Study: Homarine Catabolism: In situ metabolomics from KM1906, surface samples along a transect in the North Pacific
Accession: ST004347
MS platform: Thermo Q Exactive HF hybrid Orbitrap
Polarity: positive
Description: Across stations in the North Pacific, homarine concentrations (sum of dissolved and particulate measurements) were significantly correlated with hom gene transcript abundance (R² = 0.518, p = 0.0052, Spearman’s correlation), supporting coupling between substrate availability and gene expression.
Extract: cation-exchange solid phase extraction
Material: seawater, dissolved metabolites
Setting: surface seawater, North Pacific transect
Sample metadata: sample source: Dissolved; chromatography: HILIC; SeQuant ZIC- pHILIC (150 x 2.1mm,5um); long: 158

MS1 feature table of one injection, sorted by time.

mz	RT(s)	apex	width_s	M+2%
196.865	562	4.2e4	22	-
115.051	562	3.0e4	17	-
409.950	562	2.6e4	21	-
407.953	562	2.2e4	22	-
147.076	562	2.0e4	22	-
154.086	562	1.6e4	38	-
288.156	562	1.6e4	10	-
152.071	563	7.1e4	17	-
138.907	563	6.3e4	24	-
254.824	563	3.2e4	15	-
258.818	563	2.0e4	17	-
219.941	563	1.8e4	4	-
185.117	563	1.7e4	17	-
349.994	564	5.0e4	25	-
294.033	564	4.6e4	30	-
256.821	564	3.4e4	20	-
520.356	564	2.3e4	23	-
252.144	564	1.9e4	88	-
421.172	564	1.6e4	10	-
109.065	564	1.5e4	56	-
200.008	564	1.5e4	15	-
354.051	565	6.2e4	166	-
351.991	565	3.8e4	24	-
226.107	565	3.3e4	47	-
156.984	565	2.9e4	22	-
536.824	565	1.9e4	20	-
127.112	565	1.7e4	19	-
392.960	565	1.6e4	10	-
166.086	565	1.5e4	38	-
244.118	566	4.7e4	78	-
141.030	567	2.4e4	17	-
286.117	567	1.6e4	46	-
241.004	567	1.5e4	37	-
334.854	567	1.5e4	12	-
189.015	568	5.2e4	18	-
336.862	568	2.8e4	23	-
476.857	568	2.1e4	14	-
211.071	568	1.7e4	16	-
312.872	568	1.7e4	27	-
211.097	568	1.5e4	21	-
205.058	569	1.8e4	23	-
227.040	571	2.1e4	15	-
157.122	571	1.8e4	17	-
147.080	571	1.7e4	14	-
477.869	571	1.5e4	7	-
200.103	571	1.5e4	12	-
165.066	572	1.9e4	18	-
414.839	572	1.9e4	16	-
212.165	572	1.7e4	22	-
222.950	572	1.6e4	8	-
72.045	572	1.6e4	15	-
150.091	572	1.5e4	10	-
143.082	573	4.0e4	27	-
276.895	573	3.6e4	34	-
284.295	573	1.8e4	27	-
234.134	573	1.8e4	73	-
185.154	573	1.6e4	7	-
354.872	574	2.1e4	10	-
398.913	574	1.5e4	7	-
97.051	575	3.0e4	9	-
71.050	575	1.9e4	42	-
123.067	575	1.9e4	49	-
135.067	575	1.6e4	15	-
73.085	575	1.6e4	16	-
311.905	575	1.6e4	19	-
85.051	576	6.9e4	9	-
96.056	576	6.2e4	13	-
120.056	576	5.9e4	12	-
69.045	576	4.5e4	14	-
107.061	576	4.3e4	9	-
109.076	576	2.5e4	29	-
136.062	576	2.1e4	67	-
191.128	576	1.8e4	118	-
122.072	576	1.8e4	24	-
120.081	576	1.7e4	8	-
87.064	576	1.7e4	13	-
113.060	576	1.6e4	8	-
96.045	577	6.3e4	20	-
85.077	577	3.8e4	16	-
137.057	577	3.2e4	10	-
186.185	577	2.3e4	102	-
114.067	577	2.2e4	34	-
208.118	577	1.7e4	13	-
120.941	577	1.7e4	9	-
151.097	577	1.6e4	5	-
126.078	577	1.6e4	5	-
73.040	578	2.0e4	25	-
158.081	578	2.0e4	48	-
227.444	578	1.9e4	13	-
340.349	578	1.8e4	72	-
369.135	578	1.8e4	35	-
261.144	578	1.6e4	11	-
133.105	579	3.3e4	14	-
123.056	579	3.2e4	23	-
143.107	579	2.1e4	115	-
390.964	579	1.9e4	48	-
445.165	579	1.8e4	46	-
186.197	579	1.8e4	17	-
183.102	579	1.8e4	34	-
111.017	579	1.6e4	10	-
243.134	579	1.5e4	25	-
208.935	580	3.8e4	130	-
277.098	580	1.9e4	34	-
357.099	580	1.5e4	14	-
112.087	581	3.3e4	11	-
136.112	581	1.5e4	23	-
175.054	581	1.5e4	11	-
136.076	582	2.0e4	44	-
130.134	582	1.7e4	24	-
104.107	583	5.1e4	39	-
187.144	583	4.3e4	17	-
98.061	583	2.0e4	37	-
366.373	583	1.9e4	7	-
142.080	583	1.9e4	17	-
430.025	583	1.5e4	22	-
141.091	583	2.0e4	28	-
175.108	583	1.8e4	14	-
122.081	583	1.5e4	33	-
155.118	583	1.5e4	5	-
166.975	584	2.3e4	54	-
477.869	584	1.5e4	24	-
146.092	585	2.1e4	11	-
230.085	585	2.0e4	28	-
153.077	585	1.6e4	51	-
91.055	586	6.3e4	607	-
96.033	586	2.0e4	18	-
354.939	586	2.0e4	13	-
145.097	586	1.8e4	38	-
201.087	586	1.7e4	10	-
212.033	587	3.2e4	67	-
396.395	587	2.3e4	78	-
160.023	587	2.3e4	77	-
318.939	587	2.1e4	21	-
343.154	587	2.1e4	44	-
95.019	587	2.1e4	22	-
139.112	587	2.0e4	72	-
222.950	587	2.0e4	72	-
188.948	587	1.8e4	94	-
105.068	587	1.8e4	96	-
129.077	587	1.7e4	78	-
207.028	587	1.5e4	9	-
162.984	588	2.9e4	193	-
304.900	588	1.5e4	10	-
162.053	589	2.7e4	11	-
136.047	589	2.4e4	13	-
171.076	589	1.7e4	6	-
84.081	589	1.6e4	7	-
113.060	589	1.5e4	7	-
193.134	589	1.5e4	23	-
157.122	589	1.5e4	18	-
178.107	590	6.2e4	23	-
179.074	590	4.5e4	13	-
184.035	590	3.7e4	10	-
192.058	590	3.5e4	16	-
256.059	590	2.7e4	63	-
230.175	590	2.0e4	7	-
140.143	590	1.7e4	58	-
130.134	590	1.6e4	40	-
251.223	590	1.6e4	7	-
253.028	591	2.8e4	19	-
193.050	591	2.4e4	20	-
209.013	591	1.7e4	23	-
249.185	591	1.6e4	20	-
102.055	592	2.2e4	24	-
234.134	592	1.9e4	98	-
117.103	592	1.8e4	73	-
247.049	592	1.8e4	11	-
319.930	592	1.6e4	21	-
160.133	593	6.8e4	16	-
166.053	593	2.8e4	18	-
392.960	593	1.7e4	70	-
243.055	593	1.7e4	37	-
124.100	594	1.9e4	7	-
188.092	594	1.8e4	26	-
140.107	594	1.7e4	45	-
182.048	595	2.2e4	105	-
211.097	595	1.8e4	13	-
127.075	595	1.7e4	88	-
102.067	595	1.7e4	56	-
146.118	596	4.9e4	16	-
151.097	596	1.7e4	50	-
360.150	596	1.6e4	13	-
73.085	596	1.5e4	13	-
144.102	597	1.9e4	9	-
153.077	597	1.6e4	54	-
131.082	598	1.9e4	21	-
284.295	598	1.6e4	7	-
479.865	599	2.0e4	39	-
286.117	599	1.5e4	11	-
143.045	600	7.3e4	13	-
130.069	600	4.3e4	16	-
196.061	600	2.6e4	18	-
136.076	600	1.5e4	39	-
214.984	601	2.6e4	231	-
106.053	601	2.0e4	13	-
396.395	601	2.5e4	24	-
271.129	601	2.1e4	26	-
227.440	601	1.9e4	49	-
124.051	601	1.6e4	15	-
157.170	601	1.6e4	30	-
